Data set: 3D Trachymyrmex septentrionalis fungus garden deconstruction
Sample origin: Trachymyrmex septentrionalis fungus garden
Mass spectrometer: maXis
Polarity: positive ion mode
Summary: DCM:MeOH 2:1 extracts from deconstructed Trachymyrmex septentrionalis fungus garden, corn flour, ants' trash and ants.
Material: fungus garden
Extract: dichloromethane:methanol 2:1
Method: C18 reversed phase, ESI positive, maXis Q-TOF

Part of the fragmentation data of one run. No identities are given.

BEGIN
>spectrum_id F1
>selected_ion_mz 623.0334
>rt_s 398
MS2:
269.936:59
287.947:43
289.941:60
290.927:52
291.941:48
329.956:52
331.952:123
351.957:82
353.956:40
393.970:259
413.977:148
415.972:150
455.987:191
457.983:52
475.991:244
477.989:404
478.985:41
540.005:999
541.008:130
558.016:343
623.031:857
END

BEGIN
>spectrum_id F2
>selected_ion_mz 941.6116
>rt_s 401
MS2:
325.213:59
467.312:986
468.315:278
469.315:57
497.287:999
498.291:261
499.293:62
END

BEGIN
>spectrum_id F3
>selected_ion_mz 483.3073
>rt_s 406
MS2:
135.079:42
163.072:66
185.099:69
263.048:601
310.308:41
319.108:977
320.111:41
326.334:41
355.216:40
375.173:999
376.164:56
423.251:48
424.254:47
431.242:104
437.302:114
466.302:62
467.316:56
481.293:44
481.471:44
483.306:140
END

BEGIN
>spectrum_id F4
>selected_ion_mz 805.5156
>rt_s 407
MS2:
146.984:43
184.072:69
319.227:295
321.240:116
322.244:48
359.218:717
360.219:122
361.232:293
361.267:121
375.168:46
467.309:303
468.317:104
483.313:56
487.285:48
509.280:999
510.281:453
531.258:40
END

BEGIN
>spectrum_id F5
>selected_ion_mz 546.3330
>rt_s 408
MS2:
263.044:90
277.140:47
319.108:449
320.115:116
375.126:59
375.172:999
376.175:227
431.232:240
432.237:56
487.294:87
509.275:71
END

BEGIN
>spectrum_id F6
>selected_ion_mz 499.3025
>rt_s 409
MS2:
174.067:127
180.076:104
186.068:106
186.104:103
187.073:195
203.068:112
273.112:155
325.138:151
327.222:151
337.267:99
343.158:281
353.247:313
354.247:112
355.226:410
357.167:999
358.170:251
397.268:101
439.247:108
481.290:332
496.379:281
497.382:347
499.300:482
END

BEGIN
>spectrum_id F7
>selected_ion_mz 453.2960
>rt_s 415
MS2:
102.092:50
111.119:49
121.101:64
134.031:52
136.079:50
149.102:50
161.128:69
192.088:62
197.129:49
199.116:50
202.171:52
205.091:58
205.168:66
213.095:57
235.149:53
297.291:71
302.268:56
337.213:50
354.332:127
391.283:57
393.284:106
453.295:999
END

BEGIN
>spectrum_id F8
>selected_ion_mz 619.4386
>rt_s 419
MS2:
269.936:40
289.945:54
331.952:72
333.947:49
351.956:59
373.958:53
393.969:203
413.975:107
415.971:124
455.987:177
457.984:54
475.994:225
477.987:329
540.005:999
541.006:80
558.016:308
619.437:806
END

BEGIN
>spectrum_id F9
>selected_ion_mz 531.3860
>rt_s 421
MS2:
118.086:8
151.111:8
176.033:9
219.139:8
243.130:8
251.044:59
256.066:9
276.096:8
307.109:149
308.117:22
311.286:10
349.175:8
363.174:191
364.180:13
368.351:10
370.334:29
371.334:8
376.319:11
390.215:8
394.212:9
419.231:33
531.385:999
END

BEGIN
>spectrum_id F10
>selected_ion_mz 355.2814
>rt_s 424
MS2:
95.087:22
100.118:24
102.092:50
117.074:34
121.102:22
123.120:84
129.110:27
147.082:26
161.099:28
225.121:24
258.170:272
259.174:27
284.330:23
296.330:280
297.331:65
298.336:36
311.296:295
312.297:50
338.330:28
338.379:473
339.381:104
355.282:999
END

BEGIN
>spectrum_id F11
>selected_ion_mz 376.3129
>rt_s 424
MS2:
95.089:53
101.026:42
102.093:476
123.118:254
124.120:42
157.099:67
184.171:49
202.111:108
302.197:487
303.201:83
311.295:709
312.301:74
368.352:999
369.359:196
374.305:179
376.309:40
END

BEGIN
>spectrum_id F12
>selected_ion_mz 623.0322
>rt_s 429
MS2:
125.993:43
269.936:56
289.941:71
291.938:47
329.958:41
331.954:123
351.961:101
353.958:47
373.963:44
393.971:231
395.966:41
413.976:139
415.972:122
455.988:195
457.981:56
475.993:212
477.990:389
478.987:45
540.006:999
541.009:108
558.017:305
623.032:910
END

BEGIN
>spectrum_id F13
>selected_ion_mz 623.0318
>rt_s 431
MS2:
289.946:55
290.928:51
291.941:44
329.958:40
331.954:91
349.963:43
351.962:80
353.954:43
373.964:55
393.970:254
413.977:139
415.973:135
455.987:208
457.986:52
475.993:226
477.989:363
478.989:69
540.006:999
541.010:87
558.016:309
623.031:963
END

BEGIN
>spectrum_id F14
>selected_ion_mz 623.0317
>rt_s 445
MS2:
287.947:44
289.945:54
331.954:105
351.962:73
393.970:188
395.962:46
413.978:141
415.972:132
455.987:180
457.982:64
475.993:214
477.990:373
478.984:41
540.006:999
541.010:122
558.017:314
623.032:932
END

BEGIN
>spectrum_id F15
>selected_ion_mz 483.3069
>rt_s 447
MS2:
355.223:76
356.222:34
357.239:639
358.242:143
481.287:51
483.306:999
END

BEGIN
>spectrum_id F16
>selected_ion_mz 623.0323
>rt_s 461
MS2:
289.944:65
290.926:42
331.955:88
333.948:37
351.959:71
353.954:39
393.971:173
413.977:116
415.972:123
455.988:179
457.984:58
475.994:191
477.989:341
478.991:45
540.006:874
541.009:97
558.018:301
559.020:37
623.032:999
END

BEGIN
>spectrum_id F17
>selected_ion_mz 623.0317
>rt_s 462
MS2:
125.994:43
269.936:44
289.942:64
329.957:43
331.952:104
351.960:63
393.971:200
395.968:42
413.976:109
415.974:158
455.988:173
457.982:58
475.994:200
477.990:341
478.989:43
540.006:999
541.007:88
558.017:292
623.032:892
END

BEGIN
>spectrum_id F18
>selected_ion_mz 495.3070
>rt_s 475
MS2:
96.090:45
102.091:78
123.117:44
137.062:62
151.055:40
269.115:40
325.207:41
339.326:228
340.327:139
354.823:49
355.223:318
356.224:100
356.352:141
357.241:40
371.222:48
396.384:506
397.388:66
405.280:41
463.297:40
492.551:47
493.554:50
495.306:999
END

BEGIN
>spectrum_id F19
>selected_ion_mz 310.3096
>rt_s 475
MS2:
95.087:390
100.083:454
112.121:310
128.104:299
133.096:481
135.119:999
139.112:342
142.150:352
143.088:299
153.050:299
184.169:411
191.185:443
200.149:347
210.133:390
225.168:507
226.259:577
229.097:368
236.880:374
239.181:342
253.184:379
268.297:641
275.263:588
END

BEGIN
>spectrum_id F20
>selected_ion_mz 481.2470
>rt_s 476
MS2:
110.099:122
167.087:138
226.246:134
228.169:157
229.208:114
280.300:134
309.140:142
312.292:116
339.215:122
355.223:530
356.221:155
357.241:124
358.233:114
382.389:194
383.245:134
392.376:122
439.262:116
441.337:206
463.315:178
478.531:151
479.279:700
481.246:999
END

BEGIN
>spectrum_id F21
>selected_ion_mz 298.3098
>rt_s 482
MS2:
102.094:56
103.095:45
104.053:75
116.096:50
127.080:55
143.088:59
159.115:61
159.135:38
199.155:43
215.093:46
251.191:44
296.296:137
298.309:999
END

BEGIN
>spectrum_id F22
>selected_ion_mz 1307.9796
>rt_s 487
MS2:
451.317:999
452.321:304
453.323:46
469.327:212
470.331:64
879.648:84
880.650:54
END

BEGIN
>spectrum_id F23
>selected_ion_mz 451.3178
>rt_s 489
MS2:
129.149:40
131.078:40
136.112:55
149.135:43
151.154:39
201.125:76
211.076:42
256.303:42
284.333:44
293.208:41
320.333:43
338.313:56
338.388:71
340.398:39
374.338:42
398.375:39
433.308:44
434.397:65
435.403:46
449.222:50
449.295:43
451.316:999
END

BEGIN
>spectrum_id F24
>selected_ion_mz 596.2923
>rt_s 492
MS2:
441.213:23
497.279:71
498.277:21
592.674:19
593.676:54
594.614:6
594.680:18
596.293:999
END

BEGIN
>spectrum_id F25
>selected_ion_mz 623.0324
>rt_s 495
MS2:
287.949:44
289.944:71
311.950:41
329.958:42
331.956:113
351.961:73
353.960:43
373.967:40
393.971:213
395.964:42
413.978:147
415.971:119
455.987:211
457.980:60
475.992:223
477.989:378
540.006:999
541.006:121
558.016:356
559.017:41
620.706:91
623.030:973
END

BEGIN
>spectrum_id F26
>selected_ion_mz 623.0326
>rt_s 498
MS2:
125.994:42
287.949:42
289.941:53
331.955:135
351.961:83
353.952:60
373.963:51
393.971:194
395.969:49
413.978:161
415.972:135
455.988:216
457.988:50
475.994:218
477.991:407
478.996:51
540.007:999
541.010:113
558.020:332
559.023:47
620.705:84
623.033:973
END

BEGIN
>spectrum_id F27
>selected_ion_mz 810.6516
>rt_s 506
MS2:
305.131:61
340.394:539
341.397:105
361.193:901
362.196:204
417.255:999
418.259:279
419.261:51
473.318:650
474.321:210
475.325:41
END

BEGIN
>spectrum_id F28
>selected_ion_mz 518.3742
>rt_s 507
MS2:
249.069:49
305.129:321
306.134:43
361.192:999
362.195:211
417.255:354
418.254:86
473.318:142
END

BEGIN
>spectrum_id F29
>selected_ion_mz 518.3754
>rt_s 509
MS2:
184.074:73
185.133:48
229.099:49
235.053:150
235.140:50
249.069:111
282.317:104
283.317:56
291.116:433
305.128:299
306.132:107
347.178:679
348.183:253
361.195:999
362.193:254
403.238:176
404.243:57
417.253:633
418.256:96
473.316:114
474.326:90
481.282:238
END

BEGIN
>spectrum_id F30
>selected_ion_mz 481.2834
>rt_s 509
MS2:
275.119:10
481.284:999
END

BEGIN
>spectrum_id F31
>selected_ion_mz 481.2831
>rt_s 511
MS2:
480.550:119
481.283:999
481.552:42
END

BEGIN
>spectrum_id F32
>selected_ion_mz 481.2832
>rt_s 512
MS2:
123.117:20
149.133:25
228.235:37
228.267:60
235.136:21
254.285:19
256.263:27
256.298:39
267.266:24
283.265:24
284.330:44
328.358:43
340.385:26
368.356:39
373.188:19
382.363:37
466.501:58
478.555:19
479.316:22
479.350:24
479.527:20
481.284:999
END

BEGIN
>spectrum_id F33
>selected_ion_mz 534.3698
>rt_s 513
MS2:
265.062:117
284.331:111
321.124:383
322.126:85
331.189:59
377.187:999
378.189:242
379.191:53
433.250:301
434.251:97
489.313:92
END

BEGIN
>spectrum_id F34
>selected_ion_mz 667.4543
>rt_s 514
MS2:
195.107:45
331.188:999
332.193:292
337.278:81
387.216:126
622.032:150
667.456:867
END

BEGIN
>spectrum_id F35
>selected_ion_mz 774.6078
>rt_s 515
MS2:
184.074:999
185.078:42
223.209:45
247.242:44
259.241:250
260.246:61
276.269:358
277.254:179
282.280:236
294.278:406
295.281:120
300.289:277
301.292:72
410.359:66
558.524:90
576.536:172
577.536:88
594.547:243
595.548:112
END

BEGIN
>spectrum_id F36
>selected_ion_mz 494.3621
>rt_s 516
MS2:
192.103:23
216.101:95
218.112:31
242.113:28
246.113:40
256.133:24
256.297:31
260.129:40
274.144:36
330.200:25
336.367:25
356.223:28
368.226:34
369.231:62
370.241:77
410.269:51
424.283:194
425.285:52
476.347:77
477.351:37
492.547:25
494.361:999
END

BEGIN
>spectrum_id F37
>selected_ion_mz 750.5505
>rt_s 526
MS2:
184.074:34
320.250:6
496.321:10
750.548:999
END

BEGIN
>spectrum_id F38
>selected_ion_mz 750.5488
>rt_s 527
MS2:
184.075:60
185.076:10
320.255:6
496.320:11
606.557:7
750.548:999
END

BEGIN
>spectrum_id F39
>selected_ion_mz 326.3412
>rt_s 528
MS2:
97.076:9
107.083:9
123.118:16
128.111:10
144.139:19
146.092:9
161.096:12
171.175:12
172.100:24
172.170:16
173.101:10
179.139:9
181.060:9
209.122:10
216.150:11
254.163:10
282.318:20
283.307:11
284.335:18
324.321:23
326.340:999
END

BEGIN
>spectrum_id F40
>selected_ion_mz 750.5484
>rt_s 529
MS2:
184.074:13
320.262:7
496.329:16
588.496:5
750.548:999
END

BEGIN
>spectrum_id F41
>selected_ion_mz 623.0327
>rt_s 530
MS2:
269.939:45
287.950:62
289.943:61
291.939:57
329.960:48
331.954:99
351.960:76
373.963:52
393.971:259
413.976:126
415.971:121
455.987:233
457.984:71
475.992:211
477.989:413
478.989:56
540.006:996
541.012:146
558.017:336
559.020:53
620.705:171
623.034:999
END

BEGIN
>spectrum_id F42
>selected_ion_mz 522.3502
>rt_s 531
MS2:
95.088:288
154.135:261
165.176:271
195.137:271
212.223:319
213.242:264
239.240:302
251.045:326
253.041:769
254.053:264
270.312:370
285.323:285
296.332:755
307.111:460
308.111:573
309.107:549
310.113:769
311.314:281
364.172:999
365.170:669
420.243:401
520.585:961
END

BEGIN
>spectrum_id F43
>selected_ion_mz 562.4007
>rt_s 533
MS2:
251.048:221
282.278:41
284.325:50
307.108:520
308.109:74
310.309:61
312.362:51
363.173:999
364.172:243
381.177:74
419.233:328
420.237:114
475.302:134
476.307:42
559.500:41
562.403:47
END

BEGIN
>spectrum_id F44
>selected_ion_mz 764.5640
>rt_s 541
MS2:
184.072:34
496.324:8
575.513:6
576.511:8
584.507:5
764.565:999
END

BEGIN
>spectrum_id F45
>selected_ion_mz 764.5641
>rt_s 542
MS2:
109.097:5
164.007:9
184.075:85
185.078:7
239.233:6
291.195:9
313.273:5
323.203:6
334.287:6
354.376:5
377.324:7
378.322:5
395.338:6
429.200:6
496.323:7
575.516:14
576.505:20
577.519:6
578.508:6
602.512:10
619.580:9
764.566:999
END

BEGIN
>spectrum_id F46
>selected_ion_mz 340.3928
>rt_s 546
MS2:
320.329:56
338.342:666
340.394:999
END

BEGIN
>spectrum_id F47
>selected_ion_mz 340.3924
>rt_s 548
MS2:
320.333:37
338.341:736
340.393:999
END

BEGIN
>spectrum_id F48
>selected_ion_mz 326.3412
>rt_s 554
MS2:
199.133:49
242.069:53
264.158:59
271.135:51
284.279:62
308.331:86
311.348:49
326.339:999
END

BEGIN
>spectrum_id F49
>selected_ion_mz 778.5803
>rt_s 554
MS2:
184.075:59
496.327:6
778.581:999
END

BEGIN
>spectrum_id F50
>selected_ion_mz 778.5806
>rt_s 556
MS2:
184.073:116
219.174:10
348.287:6
496.321:12
616.522:7
778.580:999
END

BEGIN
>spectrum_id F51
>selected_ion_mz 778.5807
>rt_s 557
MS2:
184.074:33
219.174:19
496.324:12
760.567:7
778.580:999
END

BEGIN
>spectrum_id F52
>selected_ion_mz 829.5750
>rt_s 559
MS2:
243.136:79
687.438:97
688.444:55
715.431:86
716.437:174
717.444:218
718.449:81
726.501:56
727.499:71
754.499:218
755.419:44
755.502:999
756.504:593
757.507:158
773.509:125
774.516:103
811.564:87
812.567:43
829.574:291
END

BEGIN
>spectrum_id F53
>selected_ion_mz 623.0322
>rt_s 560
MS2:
287.948:50
289.944:47
290.927:54
300.294:57
300.324:41
331.951:116
351.961:99
353.952:42
373.965:55
393.971:193
413.977:104
415.969:172
455.987:205
457.985:59
475.994:221
477.990:367
478.986:48
540.006:983
541.009:106
558.016:280
620.706:257
623.034:999
END

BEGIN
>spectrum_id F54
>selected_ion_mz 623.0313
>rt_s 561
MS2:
204.974:51
282.281:52
289.943:60
290.930:50
291.937:54
300.289:63
300.326:99
331.956:134
351.958:81
393.970:245
411.976:54
413.975:161
415.969:156
455.987:193
457.981:87
475.993:195
477.989:437
540.006:999
541.008:137
558.016:367
620.706:282
623.033:908
END

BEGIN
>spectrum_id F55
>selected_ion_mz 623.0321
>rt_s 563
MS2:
287.945:51
289.945:92
300.292:70
300.326:64
329.960:44
331.956:131
351.957:76
373.966:45
393.970:279
413.979:149
415.972:148
455.988:166
457.983:72
475.996:242
477.990:452
478.984:43
540.005:999
541.011:166
558.015:287
559.022:61
620.706:290
623.031:870
END

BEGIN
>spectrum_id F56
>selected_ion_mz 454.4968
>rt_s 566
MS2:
282.314:71
300.324:999
301.328:222
452.515:175
END

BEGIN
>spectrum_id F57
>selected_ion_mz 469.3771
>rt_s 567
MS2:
95.088:104
104.973:501
116.068:133
130.091:122
136.124:110
168.099:102
175.148:142
199.086:92
231.215:106
255.219:139
282.319:122
287.176:999
296.331:97
336.360:204
384.429:121
388.202:95
411.406:109
452.384:114
466.529:265
467.379:139
467.495:92
467.536:248
END

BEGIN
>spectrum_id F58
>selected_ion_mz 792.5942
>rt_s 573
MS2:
184.072:999
605.544:62
606.553:47
792.596:992
END

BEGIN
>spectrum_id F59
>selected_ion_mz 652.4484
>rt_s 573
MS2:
383.139:83
439.202:303
440.207:102
495.264:999
496.268:291
497.273:53
551.330:662
552.331:243
607.391:337
608.392:122
609.395:43
END

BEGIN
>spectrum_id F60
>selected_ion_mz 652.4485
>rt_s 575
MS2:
383.142:88
439.202:353
440.206:94
495.264:999
496.269:352
497.274:41
551.328:625
552.329:244
607.393:165
608.392:165
649.746:43
END
